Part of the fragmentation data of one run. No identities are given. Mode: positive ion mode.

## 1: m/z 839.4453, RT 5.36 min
108.080 3
130.064 5
131.060 4
133.088 4
149.088 3
155.067 4
162.117 6
166.083 7
168.095 3
181.105 4
199.090 3
206.080 4
229.114 4
237.064 4
290.147 3
291.168 56
292.165 8
293.179 4
294.192 4
295.139 100
296.140 15
301.173 3
303.165 41
304.169 9
342.015 3
357.213 4
418.212 7
420.234 7
421.219 4
434.232 3
442.207 10
449.219 3
459.222 3
778.858 3
803.391 5
819.476 3

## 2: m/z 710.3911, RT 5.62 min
125.057 4
130.092 3
135.080 5
155.070 4
159.064 4
169.102 4
183.096 3
192.094 4
193.115 4
213.113 5
231.117 4
237.113 3
253.105 6
287.115 4
294.133 42
295.143 28
296.144 17
309.220 3
343.170 4
353.212 3
363.224 4
367.207 3
381.151 3
388.258 3
399.240 4
418.211 100
419.214 33
420.226 45
421.225 9
429.274 4
437.189 4
468.337 4
529.267 3

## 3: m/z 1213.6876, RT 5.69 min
155.069 3
205.106 3
315.167 3
615.311 5
617.330 48
618.336 22
619.347 100
620.348 34
621.351 5

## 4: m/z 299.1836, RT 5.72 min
108.081 19
109.084 3
110.063 3
120.082 6
121.097 3
122.099 3
126.092 3
138.090 5
150.090 16
162.091 3
166.086 10
168.102 26
169.102 3
180.100 100
181.106 11
275.171 2

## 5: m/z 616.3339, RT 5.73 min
180.102 17
202.080 20
203.086 4
255.124 2
304.179 2
313.149 19
314.148 5
315.165 100
316.167 8
325.149 18
326.156 3
327.165 34
328.168 4

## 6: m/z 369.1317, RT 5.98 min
89.041 7
99.047 2
117.033 23
118.039 3
134.038 4
135.045 2
136.050 11
137.060 11
143.053 3
145.029 98
146.034 15
149.061 25
151.041 2
151.074 5
161.061 17
177.055 100
178.057 11
179.070 2
193.066 3
219.063 6
221.063 9
225.091 11
238.064 6
241.086 2
253.084 17
285.111 8
319.104 3

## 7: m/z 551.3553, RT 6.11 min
85.062 2
95.046 3
108.094 2
118.086 3
121.082 2
123.083 2
124.074 2
126.090 3
131.083 3
136.070 3
136.111 20
138.096 3
149.128 3
159.071 3
180.101 100
181.102 11
183.127 2
185.093 2
191.140 2
193.126 3
219.099 2
245.151 2
259.118 6
259.178 9
299.208 2
305.193 2
308.119 2
333.200 2
337.091 2
337.228 4
339.098 2
363.218 2
419.267 2
438.025 2
514.333 2
549.262 2

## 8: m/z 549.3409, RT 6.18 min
108.054 3
113.058 4
124.079 8
126.097 2
127.094 2
131.076 3
136.076 2
136.111 37
149.136 2
150.985 3
165.090 3
166.088 4
180.100 100
181.110 6
189.045 2
193.080 2
223.100 2
259.176 20
265.181 2
291.085 3
299.168 7
300.188 4
301.152 2
301.184 6
303.166 17
304.162 3
340.199 2
386.263 2
424.254 6
426.262 6
448.193 2
531.281 3
549.345 2

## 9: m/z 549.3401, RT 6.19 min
124.075 7
131.081 2
135.109 3
136.113 35
137.116 7
149.092 2
180.101 100
181.104 12
259.179 37
260.181 5
293.127 2
299.174 7
300.175 8
301.190 3
303.166 13
305.177 3
343.072 2
424.257 5
426.280 4

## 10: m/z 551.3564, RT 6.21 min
124.076 6
134.095 2
136.110 55
137.057 3
137.114 6
180.101 100
181.106 10
257.105 2
259.179 25
260.182 5
299.177 4
300.180 4
301.185 6
303.174 3
426.271 8

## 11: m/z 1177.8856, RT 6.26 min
339.268 3
357.277 100
358.281 25
359.286 4
375.287 52
376.291 13
393.299 7
767.580 11
768.583 6
785.590 100
786.594 56
787.597 16
788.599 2

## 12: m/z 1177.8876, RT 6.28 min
339.266 3
357.276 100
358.279 25
359.283 3
375.286 47
376.290 13
393.297 6
767.579 9
768.583 4
785.591 77
786.595 42
787.597 12

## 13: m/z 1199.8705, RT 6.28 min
415.279 100
416.283 24
417.287 5
433.291 16
434.294 3
807.574 93
808.578 48
809.580 14
810.584 2

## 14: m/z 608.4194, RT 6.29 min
113.058 6
125.097 5
126.090 4
175.151 4
183.109 7
195.136 5
201.105 5
201.156 4
211.132 5
213.111 5
217.108 5
217.195 4
218.101 4
221.115 5
221.158 4
241.185 5
256.145 5
271.150 5
274.179 5
292.171 5
295.084 5
302.154 6
321.201 5
323.179 4
357.276 100
358.277 12
415.279 12
431.251 6
449.245 10
467.276 4
559.267 4
588.399 5
606.377 5
608.412 9

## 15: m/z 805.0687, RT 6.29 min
357.278 10
358.281 6
410.328 6
413.175 2
415.193 2
415.279 100
416.284 19
433.291 18
608.928 2
785.582 2

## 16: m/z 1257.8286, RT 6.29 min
155.070 18
173.082 5
191.088 3
205.103 9
213.104 2
263.150 3
367.158 3
425.201 2
470.249 3
473.240 100
474.243 26
475.183 2
475.238 27
476.237 4
477.231 3
807.571 2
829.547 3
831.566 3
865.535 27
866.539 15
867.536 8
868.543 2

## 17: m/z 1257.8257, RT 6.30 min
141.054 4
155.068 14
173.081 5
191.086 4
205.101 8
213.114 2
217.112 2
231.123 5
232.123 3
249.133 2
250.135 2
257.133 2
299.109 2
381.173 4
415.277 4
425.206 3
470.232 5
473.237 100
473.330 5
474.241 32
475.238 27
476.245 4
477.318 2
807.576 4
808.582 5
829.555 3
830.557 4
865.535 19
866.525 7
867.528 8
868.557 3

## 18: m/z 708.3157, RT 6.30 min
111.042 11
141.087 7
143.082 7
159.063 6
161.127 6
169.081 6
181.083 9
183.062 6
183.119 13
223.092 7
253.143 8
263.240 10
266.194 13
267.191 18
273.186 6
279.123 6
282.242 6
291.119 7
300.202 7
312.201 7
313.129 9
313.162 9
339.260 7
347.196 7
357.273 19
369.223 6
395.229 6
449.249 8
588.300 6
589.269 7
615.312 6
648.298 33
649.301 16
650.308 8
653.460 6
708.310 100

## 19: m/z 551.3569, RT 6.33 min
85.064 3
120.083 2
126.092 8
133.097 4
136.081 2
136.110 16
137.089 2
138.089 2
141.056 3
149.098 6
169.079 3
176.947 2
177.157 2
179.058 3
180.100 100
181.075 3
181.102 12
182.102 2
193.082 3
197.141 3
230.044 4
259.178 13
261.080 3
265.070 2
305.136 2
305.167 5
357.268 3
385.325 3
414.277 3
427.270 3
452.222 3

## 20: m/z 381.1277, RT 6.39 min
105.035 7
106.040 5
111.041 6
112.075 7
130.066 5
133.098 13
135.076 8
135.115 7
139.044 6
153.069 8
155.071 6
159.110 6
161.135 5
166.096 5
170.108 6
173.057 6
176.038 5
220.030 7
260.945 5
313.135 7
348.197 7
379.193 7
381.124 100

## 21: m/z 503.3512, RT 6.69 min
93.074 5
111.045 6
113.055 6
124.049 6
133.096 7
169.084 10
171.117 7
181.098 6
205.090 6
217.120 8
223.090 6
253.104 5
278.881 5
279.155 6
282.989 7
299.144 6
433.311 5
501.324 16
503.349 100

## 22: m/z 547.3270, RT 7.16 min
109.026 5
113.058 6
128.074 5
163.079 4
169.084 4
180.101 21
195.135 5
207.094 6
229.167 5
234.142 5
244.155 5
245.115 4
251.099 5
257.163 100
258.167 11
281.175 4
293.174 4
303.167 6
365.135 5
398.123 5
423.256 4
433.043 4
455.271 4
465.327 5
503.371 4
507.303 4

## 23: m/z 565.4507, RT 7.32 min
123.110 4
135.115 7
137.097 6
137.132 4
149.132 12
151.109 6
151.147 4
159.123 5
161.130 4
163.149 6
169.116 5
177.161 5
181.121 8
191.138 4
195.135 19
203.183 4
205.154 9
205.193 5
209.152 10
223.168 4
237.181 6
243.205 4
245.221 9
249.183 12
263.195 5
263.215 7
277.208 4
289.221 6
311.132 4
323.274 7
341.274 14
342.278 4
359.291 100
360.295 13
361.300 5
563.358 4

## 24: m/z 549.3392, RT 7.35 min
96.052 2
101.059 2
104.111 3
107.085 3
125.023 3
125.058 3
134.087 3
135.074 2
143.103 2
146.981 2
167.068 3
167.111 3
180.101 17
187.070 2
196.097 4
207.064 3
208.077 3
221.159 2
229.166 4
248.216 2
257.162 100
258.165 36
259.163 7
270.166 2
287.121 2
291.153 3
293.134 4
310.129 2
321.124 3
321.196 3
361.265 3
381.147 3
410.183 2
466.241 2

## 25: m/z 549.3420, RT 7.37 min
180.100 18
181.100 4
229.171 7
250.122 2
257.162 100
258.166 22
487.282 2
488.306 2

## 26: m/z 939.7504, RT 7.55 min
345.232 3
357.228 7
375.242 5
376.228 2
404.197 2
639.484 100
640.487 39
641.490 13

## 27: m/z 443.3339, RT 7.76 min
99.050 8
105.067 8
123.084 6
132.089 6
136.121 6
137.092 6
139.076 11
140.114 8
161.131 11
165.090 57
173.130 5
179.102 12
210.077 5
227.187 5
239.090 5
253.137 9
255.131 6
269.225 7
269.253 8
283.148 6
443.328 100

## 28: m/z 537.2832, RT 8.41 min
99.041 6
111.118 6
123.042 8
123.078 7
132.984 6
135.115 5
145.086 8
191.110 8
194.091 5
205.120 5
217.041 7
219.134 8
233.036 6
235.125 7
247.069 5
273.127 5
277.091 5
283.261 5
296.149 6
319.172 5
324.140 5
333.237 6
422.245 6
423.248 7
435.253 6
437.270 27
449.229 11
450.237 7
464.249 7
508.242 9
509.293 52
510.293 20
522.254 7
535.323 6
535.364 5
537.283 100

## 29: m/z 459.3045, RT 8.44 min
111.047 7
123.033 6
145.097 5
147.119 9
164.087 7
179.105 9
193.082 11
215.070 6
269.077 5
269.138 6
311.138 6
346.125 6
403.315 8
457.344 43
459.308 100

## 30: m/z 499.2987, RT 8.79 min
95.088 5
122.068 6
122.105 6
123.042 14
147.111 6
153.090 5
177.055 5
181.085 15
237.103 7
255.111 10
256.152 6
281.096 6
295.145 7
298.133 5
319.025 7
329.159 7
331.220 10
335.213 19
336.149 5
383.205 6
387.215 6
406.243 5
435.248 5
481.319 5
497.296 7
499.298 100

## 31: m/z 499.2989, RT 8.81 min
81.069 4
85.065 4
109.094 4
138.134 4
139.071 4
149.098 3
150.090 3
164.139 7
166.087 5
176.153 4
179.061 3
181.083 10
182.083 8
183.060 5
183.083 3
193.084 3
194.129 4
195.077 4
196.103 4
197.077 7
197.186 5
207.129 4
223.089 4
234.118 4
237.130 4
250.110 3
263.062 4
267.118 11
268.127 3
300.191 4
319.258 4
335.212 9
337.215 4
358.359 4
388.240 4
499.300 100

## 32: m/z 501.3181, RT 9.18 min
85.065 3
95.087 5
97.066 4
107.049 6
123.041 4
125.058 4
135.075 4
153.087 5
154.060 4
163.076 4
163.113 5
165.163 6
179.108 8
181.079 4
182.084 4
183.062 7
197.076 6
197.111 4
205.085 9
220.217 4
221.146 4
225.067 6
225.147 4
237.147 5
249.112 3
251.129 4
255.114 6
271.126 5
294.165 4
299.143 4
399.235 4
501.318 100

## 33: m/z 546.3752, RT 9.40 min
101.072 7
113.063 5
121.099 6
123.043 14
123.113 6
137.057 11
139.080 6
145.018 8
163.077 7
165.056 10
167.067 8
181.081 26
183.063 35
185.078 8
193.079 9
195.099 7
225.081 6
235.127 8
279.158 8
280.133 6
291.122 8
293.134 7
309.129 6
391.163 5
432.224 9
434.247 23
437.248 6
441.339 5
447.318 6
456.356 5
473.398 8
488.308 7
489.315 9
499.378 6
543.416 6
546.371 100

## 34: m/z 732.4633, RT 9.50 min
137.053 10
144.073 8
149.039 6
163.116 6
176.130 6
183.170 7
188.147 6
195.104 8
209.113 7
214.172 8
221.116 6
235.117 6
239.138 7
253.131 7
255.156 10
260.159 8
265.103 6
267.116 8
281.131 7
306.170 28
307.176 9
324.175 7
332.190 8
337.152 9
352.218 6
357.185 8
362.170 6
376.904 6
385.178 6
397.220 7
403.198 12
407.198 6
428.198 7
657.559 6
672.433 15
732.459 100

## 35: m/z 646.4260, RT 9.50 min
97.066 5
107.086 6
123.041 15
137.059 20
167.101 6
177.097 8
181.084 9
197.069 6
207.133 8
216.099 8
223.095 7
232.166 6
234.145 19
235.147 7
255.116 11
262.140 9
267.121 8
280.148 25
295.114 6
306.211 6
311.137 7
343.169 7
347.205 5
357.102 6
383.203 7
391.199 12
461.392 6
474.280 7
523.396 6
534.296 10
534.335 7
586.399 22
588.408 6
643.493 9
644.420 10
646.427 100

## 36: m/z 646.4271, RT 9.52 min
151.072 7
164.076 5
179.105 5
181.080 10
207.102 6
207.133 5
209.078 9
211.094 8
216.100 8
233.119 7
234.143 15
235.141 7
241.108 7
253.100 7
253.138 8
262.142 18
263.153 5
278.138 9
280.154 29
283.112 6
298.160 5
302.142 5
339.142 5
362.149 8
387.201 7
391.206 5
396.169 5
422.171 5
441.212 5
474.277 15
534.298 14
535.306 9
586.405 23
587.417 14
644.387 6
646.425 100

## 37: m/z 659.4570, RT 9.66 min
123.042 9
124.053 6
137.058 8
139.073 8
149.098 11
155.105 5
168.099 5
183.059 11
194.056 5
211.093 6
223.137 5
251.121 9
252.120 8
255.115 8
267.120 13
293.165 10
311.138 5
313.166 11
329.154 6
334.128 11
341.156 9
353.169 5
353.208 12
357.162 5
381.272 7
413.262 6
417.270 10
463.280 9
465.328 6
474.359 6
547.331 5
548.348 6
599.446 18
600.460 8
657.403 6
659.455 100

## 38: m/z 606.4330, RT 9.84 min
97.062 11
139.074 7
149.096 7
177.087 13
189.090 11
189.127 11
193.081 6
216.133 8
217.120 17
220.100 7
221.111 8
235.129 28
237.104 6
258.148 38
276.156 100
277.162 9
278.166 6
279.116 8
294.174 9
295.115 6
295.173 6
300.155 5
304.149 7
305.260 6
322.162 29
323.162 9
336.179 40
337.182 7
338.337 6
351.132 6
364.166 20
367.251 6
382.171 9
434.286 31
494.311 12
606.432 28

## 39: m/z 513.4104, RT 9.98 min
123.040 8
137.059 20
137.093 5
150.053 5
162.087 7
163.067 13
164.079 15
169.043 8
172.981 6
181.079 13
183.062 8
196.104 9
207.097 5
209.076 7
211.085 5
221.110 7
233.133 5
234.123 7
237.107 6
239.084 12
249.106 6
249.151 6
253.132 9
255.115 13
265.098 7
265.134 6
267.121 6
277.131 5
281.091 6
294.134 8
295.115 6
325.160 6
346.160 5
352.140 6
364.241 6
513.403 100

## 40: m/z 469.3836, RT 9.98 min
110.102 6
113.062 5
123.044 9
124.046 6
124.084 4
137.057 5
137.097 5
138.104 5
156.107 6
163.072 17
165.056 6
179.069 6
179.103 10
181.087 5
185.124 6
191.135 5
193.042 5
213.084 4
224.128 5
225.072 5
231.097 6
237.109 4
265.173 5
267.118 6
281.097 5
281.134 4
293.131 7
293.237 4
295.150 5
467.264 4
469.382 100

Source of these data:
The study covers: Homo sapiens, Bacteria
Mass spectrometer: Orbitrap Fusion
Preparation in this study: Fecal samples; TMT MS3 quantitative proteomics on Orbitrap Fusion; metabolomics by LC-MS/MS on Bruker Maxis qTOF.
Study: UC Severity Multiomics MSV000082094
Accession: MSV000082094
